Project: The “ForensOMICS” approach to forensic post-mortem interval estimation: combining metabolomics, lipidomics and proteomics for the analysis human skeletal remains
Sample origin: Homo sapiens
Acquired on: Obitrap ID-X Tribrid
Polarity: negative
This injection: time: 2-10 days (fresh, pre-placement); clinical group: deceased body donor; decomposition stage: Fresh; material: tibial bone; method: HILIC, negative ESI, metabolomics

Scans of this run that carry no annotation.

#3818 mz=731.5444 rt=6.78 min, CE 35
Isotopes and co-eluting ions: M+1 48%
'113.0245': 464
'279.2324': 102
'281.2481': 110
'375.2393': 114
'448.2826': 81
'462.2873': 380
'463.2900': 579
'467.3008': 103
'552.3377': 239
'553.3405': 751
'594.3840': 114
'595.3881': 515
'685.4379': 999
'731.5493': 245

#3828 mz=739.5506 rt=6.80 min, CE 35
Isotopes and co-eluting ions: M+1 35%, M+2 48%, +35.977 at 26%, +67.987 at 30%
'87.0617': 28
'146.0852': 40
'168.0420': 191
'171.0117': 40
'179.2262': 42
'180.0975': 40
'236.1035': 69
'248.1756': 50
'278.8478': 48
'689.5577': 999

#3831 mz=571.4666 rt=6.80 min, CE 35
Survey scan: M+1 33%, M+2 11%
'86.9587': 281
'88.0721': 297
'107.8430': 345
'108.0135': 345
'160.1059': 353
'290.9415': 353
'293.3626': 331
'299.9523': 427
'353.7321': 346
'392.2354': 528
'393.2315': 999
'488.2619': 347
'501.7883': 354
'525.3268': 968

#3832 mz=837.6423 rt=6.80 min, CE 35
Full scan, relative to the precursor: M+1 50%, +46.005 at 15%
'201.1121': 184
'212.8691': 149
'225.1118': 176
'255.2312': 790
'256.2349': 500
'281.2469': 999
'282.2499': 660
'569.0242': 163
'574.3973': 193
'584.0645': 199
'620.8458': 166
'702.5509': 185
'721.1981': 167
'792.6010': 303

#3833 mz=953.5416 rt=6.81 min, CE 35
'112.9847': 999
'114.8568': 378
'125.8303': 451
'131.1293': 535
'139.9667': 477
'142.9987': 411
'155.8701': 613
'255.2318': 712
'261.8341': 610
'387.7762': 546
'550.8112': 692
'762.3885': 658
'779.3694': 621
'809.6546': 596

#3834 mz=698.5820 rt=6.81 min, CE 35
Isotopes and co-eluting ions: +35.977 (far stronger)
'82.0641': 768
'86.1162': 759
'226.0345': 879
'281.7187': 783
'285.2578': 927
'556.5031': 899
'567.9141': 999
'582.2209': 836
'668.9166': 927

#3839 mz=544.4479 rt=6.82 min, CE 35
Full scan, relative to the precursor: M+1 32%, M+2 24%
'106.9194': 60
'123.9984': 69
'240.8856': 67
'266.2689': 63
'349.4180': 65
'375.2379': 95
'425.0005': 72
'428.8903': 66
'440.9672': 65
'462.2851': 139
'479.7596': 65
'480.2952': 732
'493.3688': 67
'498.3060': 999

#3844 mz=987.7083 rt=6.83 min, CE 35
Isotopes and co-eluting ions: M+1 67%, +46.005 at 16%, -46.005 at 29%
'102.9316': 243
'127.0321': 326
'177.8545': 409
'225.9835': 392
'229.8315': 394
'239.0126': 432
'243.8304': 460
'255.2317': 604
'281.2469': 999
'435.3873': 410
'493.1991': 418
'644.3199': 481
'923.6994': 625
'987.7080': 696

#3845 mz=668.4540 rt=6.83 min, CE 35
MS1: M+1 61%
'100.9330': 928
'115.9200': 584
'158.9746': 999
'186.8399': 104
'202.0667': 82
'232.2244': 92
'404.0271': 109
'575.3927': 108
'604.8316': 99
'612.4308': 110
'645.1133': 101

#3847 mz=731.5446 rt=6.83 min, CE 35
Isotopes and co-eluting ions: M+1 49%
'113.0245': 999
'131.0346': 64
'279.2335': 91
'281.2490': 129
'462.2877': 146
'463.2894': 297
'467.3028': 95
'469.3187': 183
'552.3365': 75
'553.3409': 295
'594.3832': 73
'595.3883': 266
'685.4381': 535
'731.5498': 358

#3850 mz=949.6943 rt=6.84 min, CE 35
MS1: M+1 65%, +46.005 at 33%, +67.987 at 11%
'125.0966': 220
'174.9543': 123
'181.1223': 171
'225.1118': 167
'255.2317': 306
'263.1281': 110
'281.2471': 429
'338.8811': 110
'413.0691': 114
'511.3670': 110
'555.3873': 154
'581.4045': 139
'763.6078': 296
'819.6316': 999

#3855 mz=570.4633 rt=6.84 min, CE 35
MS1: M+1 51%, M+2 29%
'89.9571': 115
'158.9271': 120
'177.8956': 102
'181.9774': 105
'218.1426': 108
'320.1311': 111
'391.2325': 453
'392.2348': 999
'480.2945': 133
'524.3318': 733
'549.1249': 104
'570.4633': 315

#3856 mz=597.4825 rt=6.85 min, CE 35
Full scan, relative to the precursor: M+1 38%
'106.8532': 899
'133.1512': 887
'142.1145': 943
'187.9224': 962
'312.9776': 972
'501.3333': 999

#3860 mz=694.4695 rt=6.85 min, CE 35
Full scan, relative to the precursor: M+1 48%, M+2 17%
'83.0495': 42
'100.9329': 798
'115.9200': 416
'158.9745': 999
'270.9146': 22
'384.0518': 24
'567.4664': 20
'609.4177': 22
'648.5373': 25

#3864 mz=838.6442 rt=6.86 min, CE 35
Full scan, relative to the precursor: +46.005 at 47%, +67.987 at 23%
'210.1560': 61
'229.8651': 62
'242.1850': 70
'255.2314': 158
'256.2349': 129
'281.2469': 197
'282.2499': 126
'380.7428': 94
'405.4122': 75
'482.1722': 72
'492.2710': 73
'787.3433': 79
'792.6025': 266
'838.6417': 999

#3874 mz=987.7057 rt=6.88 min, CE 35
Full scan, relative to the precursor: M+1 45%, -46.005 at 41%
'119.8892': 319
'178.1286': 432
'255.2307': 788
'281.2467': 965
'347.6566': 540
'421.7650': 439
'487.5257': 568
'687.1009': 556
'987.7089': 999

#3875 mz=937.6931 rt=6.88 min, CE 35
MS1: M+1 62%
'176.9317': 725
'185.1485': 743
'194.0776': 640
'289.8708': 710
'328.1895': 804
'342.3657': 806
'343.3644': 752
'425.4236': 816
'436.5007': 758
'522.2925': 865
'666.7570': 829
'768.0649': 999
'863.0464': 838
'926.1652': 939

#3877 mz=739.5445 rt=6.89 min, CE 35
'83.0496': 320
'145.0494': 105
'171.0654': 159
'173.0794': 104
'221.1535': 129
'236.1041': 158
'255.2314': 185
'293.1752': 231
'457.3126': 125
'521.5510': 118
'559.0354': 132
'681.5881': 121
'689.5573': 999
'693.5284': 834

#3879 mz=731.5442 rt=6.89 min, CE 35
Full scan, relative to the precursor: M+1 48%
'106.8494': 81
'113.0245': 999
'279.2339': 76
'281.2486': 144
'462.2885': 359
'463.2904': 492
'467.3019': 73
'469.3185': 172
'552.3380': 244
'553.3401': 670
'594.3839': 91
'595.3879': 582
'685.4382': 808
'731.5504': 292

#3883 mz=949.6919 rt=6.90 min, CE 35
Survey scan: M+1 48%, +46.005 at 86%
'125.0965': 129
'127.0283': 92
'129.0549': 160
'180.0226': 144
'187.0978': 128
'192.0898': 106
'243.9685': 111
'255.2313': 390
'281.2470': 480
'345.1022': 129
'618.9695': 137
'746.0762': 144
'819.6301': 659
'949.6810': 999

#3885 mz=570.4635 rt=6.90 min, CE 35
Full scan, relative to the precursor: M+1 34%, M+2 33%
'75.1067': 105
'100.0485': 105
'106.9714': 149
'115.1268': 110
'207.1830': 112
'250.8738': 114
'372.8623': 123
'391.2320': 397
'392.2346': 999
'480.2957': 170
'489.9929': 124
'524.3318': 835
'550.0959': 107
'570.4628': 310

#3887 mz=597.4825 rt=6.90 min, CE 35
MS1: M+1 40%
'90.1210': 351
'94.9112': 445
'108.9832': 341
'310.2740': 999
'344.7276': 360
'389.2365': 384
'407.4443': 375

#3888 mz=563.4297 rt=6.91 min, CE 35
'109.8633': 159
'139.0757': 367
'146.9639': 180
'158.9748': 232
'167.0705': 233
'171.8388': 224
'293.0507': 162
'330.2038': 158
'367.2897': 215
'394.2114': 167
'467.9587': 182
'496.0923': 180
'563.4300': 999

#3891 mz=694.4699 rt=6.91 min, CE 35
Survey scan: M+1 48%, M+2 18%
'83.0498': 50
'87.1108': 25
'100.9329': 902
'102.0742': 29
'115.9199': 519
'158.9745': 999
'228.8112': 28
'335.8868': 29
'648.5291': 30

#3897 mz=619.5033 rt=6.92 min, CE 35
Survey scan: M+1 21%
'84.0085': 902
'140.0422': 379
'262.1410': 430
'262.7256': 414
'380.1038': 395
'483.2979': 694
'487.1521': 478
'534.4850': 473
'553.6700': 480
'573.3483': 999

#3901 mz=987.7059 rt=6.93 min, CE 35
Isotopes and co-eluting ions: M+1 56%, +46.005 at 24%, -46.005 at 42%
'160.8669': 263
'217.1427': 290
'255.2310': 348
'273.7305': 306
'281.2480': 440
'381.6707': 363
'394.1601': 293
'457.8269': 334
'507.4954': 376
'764.2131': 394
'816.7038': 362
'881.7601': 358
'958.2064': 388
'987.7089': 999

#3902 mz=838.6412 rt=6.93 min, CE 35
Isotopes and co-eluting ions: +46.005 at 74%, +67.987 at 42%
'108.1159': 111
'199.7921': 175
'234.9551': 189
'243.2655': 180
'552.1356': 221
'568.1870': 196
'584.4205': 217
'769.0301': 224
'792.6060': 394
'838.6416': 999

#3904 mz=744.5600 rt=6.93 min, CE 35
'98.9770': 257
'116.0866': 327
'176.8701': 473
'240.2971': 479
'251.0464': 449
'476.2993': 699
'528.4405': 584
'628.6074': 521
'698.5515': 999
'722.7510': 509

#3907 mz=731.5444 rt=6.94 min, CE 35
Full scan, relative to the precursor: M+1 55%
'100.9334': 84
'113.0246': 209
'158.9751': 66
'375.2386': 72
'376.2431': 79
'407.3132': 64
'462.2884': 281
'463.2899': 577
'552.3380': 231
'553.3403': 572
'594.3851': 90
'595.3876': 553
'685.4379': 999
'731.5522': 166

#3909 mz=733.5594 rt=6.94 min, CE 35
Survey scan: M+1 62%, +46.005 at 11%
'113.8623': 573
'142.9448': 732
'361.1851': 915
'422.8454': 882
'429.0872': 964
'450.1720': 857
'532.5109': 938
'612.7491': 999

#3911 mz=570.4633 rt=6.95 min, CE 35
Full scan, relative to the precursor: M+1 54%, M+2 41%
'85.0397': 92
'106.8743': 115
'193.0304': 100
'391.2326': 390
'392.2348': 999
'480.2957': 154
'524.3317': 496

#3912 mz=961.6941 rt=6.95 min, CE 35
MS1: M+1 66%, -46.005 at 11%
'101.0676': 457
'113.9704': 457
'126.9721': 502
'142.0040': 514
'144.9658': 588
'171.1383': 567
'255.2318': 999
'281.2476': 878
'389.0918': 766
'460.9494': 839
'492.0238': 779
'695.4861': 838
'758.2893': 913
'801.3585': 855

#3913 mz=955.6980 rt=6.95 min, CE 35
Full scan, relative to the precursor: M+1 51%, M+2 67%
'102.9364': 352
'192.7937': 343
'206.1984': 414
'229.0643': 540
'242.2344': 409
'255.2315': 620
'277.1196': 376
'325.6875': 498
'632.4127': 473
'887.6213': 550
'903.1927': 511
'909.6505': 999

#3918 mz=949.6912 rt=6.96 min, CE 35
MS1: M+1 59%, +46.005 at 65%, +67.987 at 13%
'125.0963': 220
'129.0549': 522
'255.2309': 481
'281.2469': 508
'281.9244': 117
'312.2571': 146
'322.2648': 129
'358.9060': 140
'618.1656': 146
'644.4630': 134
'763.6042': 359
'783.1949': 128
'819.6292': 266
'949.6810': 999

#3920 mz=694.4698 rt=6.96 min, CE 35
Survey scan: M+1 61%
'97.9716': 142
'99.0924': 133
'100.9329': 999
'115.9199': 679
'158.9744': 972
'185.0578': 153
'391.0820': 136
'410.9541': 159
'413.2950': 153
'630.3256': 178
'691.8352': 141

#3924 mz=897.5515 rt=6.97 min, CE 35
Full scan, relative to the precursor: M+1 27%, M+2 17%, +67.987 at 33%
'112.9634': 155
'112.9848': 999
'114.9370': 152
'120.9850': 239
'122.0007': 181
'266.1306': 226
'281.2470': 236
'294.1739': 278
'573.5535': 302
'701.5604': 633
'719.3707': 376

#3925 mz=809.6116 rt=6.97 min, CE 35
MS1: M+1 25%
'169.1222': 175
'224.2069': 197
'255.2316': 659
'281.2472': 322
'382.3262': 208
'398.2657': 199
'407.2928': 198
'475.1159': 194
'580.8406': 224
'763.4267': 257
'763.5690': 275
'783.1516': 219
'806.9688': 241
'809.6211': 999

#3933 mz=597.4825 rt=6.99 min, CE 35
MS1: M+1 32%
'151.1324': 296
'194.1579': 348
'213.2122': 324
'221.7454': 299
'250.8606': 297
'310.2735': 457
'324.3201': 324
'374.3137': 303
'452.1744': 324
'552.4959': 999
'580.7330': 411

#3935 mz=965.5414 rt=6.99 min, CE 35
'96.8973': 185
'112.9847': 447
'206.1412': 311
'246.8869': 386
'255.2319': 999
'256.9954': 354
'295.2274': 383
'534.2689': 359
'772.6252': 426
'835.6252': 438

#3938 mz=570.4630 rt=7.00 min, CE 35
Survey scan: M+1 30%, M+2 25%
'118.0956': 90
'222.1481': 118
'223.1140': 100
'241.2840': 91
'278.1372': 115
'329.8296': 109
'391.2322': 363
'392.2346': 999
'480.2946': 135
'524.3312': 577

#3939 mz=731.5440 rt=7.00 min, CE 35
'113.0246': 200
'158.9749': 64
'183.8532': 60
'279.8820': 70
'296.1822': 58
'462.2881': 299
'463.2895': 637
'552.3386': 114
'553.3403': 708
'555.3196': 75
'591.8726': 65
'595.3879': 567
'685.4384': 999
'731.5499': 103

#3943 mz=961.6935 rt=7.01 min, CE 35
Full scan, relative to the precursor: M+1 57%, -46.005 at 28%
'108.9580': 237
'109.0697': 225
'172.9142': 355
'200.2312': 370
'212.9313': 375
'250.1999': 433
'255.2317': 515
'281.2474': 999
'403.7724': 456
'417.7116': 445
'645.0939': 426
'659.6093': 595
'823.1938': 454
'915.6838': 673

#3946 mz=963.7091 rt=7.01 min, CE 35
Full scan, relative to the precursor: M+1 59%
'107.0487': 150
'127.9077': 170
'151.0876': 202
'158.8320': 195
'183.9942': 187
'189.7835': 206
'205.9078': 202
'255.2317': 999
'281.2466': 294
'337.2995': 233
'393.3429': 214
'441.4579': 300
'749.4277': 284
'963.7058': 261

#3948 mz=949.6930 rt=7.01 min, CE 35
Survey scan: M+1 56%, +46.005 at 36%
'125.0964': 480
'129.0549': 651
'181.1228': 166
'187.0965': 194
'255.2315': 876
'281.2471': 999
'499.3630': 200
'525.3779': 249
'555.3885': 192
'565.5547': 147
'759.3923': 155
'763.6063': 874
'819.6329': 851
'949.6856': 794

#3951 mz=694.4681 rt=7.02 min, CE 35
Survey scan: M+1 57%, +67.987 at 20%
'100.9329': 885
'115.9198': 515
'146.8589': 151
'158.9744': 999
'173.9677': 151
'361.3390': 155
'407.9615': 157
'436.9749': 150
'564.5712': 167
'591.5334': 186
'592.6070': 166
'630.5242': 176
'648.5336': 195
'674.7562': 157

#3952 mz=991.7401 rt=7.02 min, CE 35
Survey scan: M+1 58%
'115.0442': 77
'125.0964': 133
'129.0915': 91
'142.8702': 92
'158.0291': 110
'182.1207': 110
'243.1031': 117
'281.2469': 999
'289.1095': 122
'434.1679': 142
'519.4277': 146
'789.6260': 196
'923.5706': 188
'950.0586': 163

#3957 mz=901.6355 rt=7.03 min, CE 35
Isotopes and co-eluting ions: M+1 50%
'99.9372': 403
'104.0775': 384
'118.1403': 407
'125.0552': 464
'166.8190': 545
'167.8995': 517
'253.2160': 666
'266.8073': 621
'281.2466': 999
'297.6861': 534
'362.6956': 657
'366.0495': 607
'793.2465': 634
'833.6387': 803

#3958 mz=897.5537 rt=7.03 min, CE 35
'100.9331': 475
'109.0551': 559
'112.9850': 999
'115.0852': 604
'131.1333': 686
'142.8476': 655
'482.9471': 943
'623.2717': 940
'684.8919': 975
'701.5522': 923
'762.3922': 959
'820.0103': 965

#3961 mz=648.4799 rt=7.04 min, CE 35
'95.9543': 323
'112.9848': 999
'154.0436': 350
'173.1508': 401
'204.2383': 339
'290.3333': 369
'410.9608': 372
'480.2960': 957
'612.0908': 363

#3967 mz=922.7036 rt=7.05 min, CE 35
'94.9915': 505
'117.9386': 574
'124.8945': 756
'239.1343': 847
'291.8575': 999

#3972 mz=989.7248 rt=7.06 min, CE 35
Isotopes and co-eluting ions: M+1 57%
'102.9729': 181
'133.9741': 312
'154.0605': 287
'255.2321': 595
'281.2473': 999
'293.2098': 339
'318.9342': 277
'435.1053': 326
'448.1161': 283
'540.2059': 298
'601.2454': 384

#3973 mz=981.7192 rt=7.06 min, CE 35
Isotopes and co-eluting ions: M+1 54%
'139.8589': 130
'152.8988': 157
'181.1209': 161
'186.8474': 163
'219.8707': 167
'253.2153': 205
'255.2315': 999
'281.2461': 282
'295.2259': 238
'331.7080': 204
'382.7344': 173
'484.7298': 176
'659.0334': 200
'666.0651': 192

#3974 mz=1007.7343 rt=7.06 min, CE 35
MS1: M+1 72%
'207.9604': 160
'212.2702': 159
'255.2319': 171
'281.2465': 999
'290.8750': 188
'295.2263': 236
'297.2409': 226
'481.8434': 194
'561.4971': 170
'738.6793': 196
'843.6246': 191
'939.6747': 186
'942.7913': 194
'977.2003': 183

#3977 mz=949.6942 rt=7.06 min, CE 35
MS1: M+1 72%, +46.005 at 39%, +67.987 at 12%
'125.0964': 256
'129.0548': 187
'181.1223': 119
'187.0967': 111
'225.1117': 275
'243.1221': 205
'255.2315': 530
'281.2467': 315
'499.3622': 189
'555.3859': 129
'581.4034': 168
'763.6060': 407
'819.6315': 999
'949.6819': 711

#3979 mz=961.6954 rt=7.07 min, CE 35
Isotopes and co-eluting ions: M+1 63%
'130.1229': 413
'219.7680': 495
'281.2460': 999
'311.1854': 513
'314.0372': 470
'319.0228': 460
'319.1540': 475
'335.7261': 562
'535.5538': 576
'748.1602': 557
'762.7363': 547
'813.2993': 604
'923.6730': 490
'924.4738': 523

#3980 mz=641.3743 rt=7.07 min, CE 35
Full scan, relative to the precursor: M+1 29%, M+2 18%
'208.9205': 209
'209.0482': 200
'249.2372': 224
'294.2572': 231
'413.1256': 225
'439.9199': 205
'463.2710': 227
'465.2727': 892
'476.8274': 207
'488.8763': 198
'507.3188': 794
'542.2977': 209
'583.4219': 205
'597.3691': 999

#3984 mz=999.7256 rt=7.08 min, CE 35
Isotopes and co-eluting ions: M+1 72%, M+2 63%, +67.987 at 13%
'126.8938': 117
'128.8331': 105
'185.0493': 135
'199.1329': 163
'238.7626': 190
'255.2313': 999
'281.2476': 439
'295.2254': 296
'641.1896': 170
'863.6564': 249

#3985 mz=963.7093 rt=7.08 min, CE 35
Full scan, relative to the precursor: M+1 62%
'99.8527': 192
'105.8950': 208
'112.9481': 213
'193.1661': 293
'230.8387': 343
'255.2313': 999
'297.3270': 340
'401.2580': 336
'447.3083': 340
'507.4865': 310
'529.9603': 340
'624.9387': 338
'625.6633': 305

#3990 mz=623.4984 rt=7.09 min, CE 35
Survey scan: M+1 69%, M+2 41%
'197.7987': 892
'204.9177': 999
'366.9018': 968
'377.8062': 923

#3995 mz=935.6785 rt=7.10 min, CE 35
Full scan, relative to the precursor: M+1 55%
'187.0768': 607
'227.2003': 777
'230.2004': 563
'255.2312': 999
'326.6771': 633
'346.2814': 686
'539.1688': 662
'652.5151': 788
'737.8294': 678
'890.7565': 711
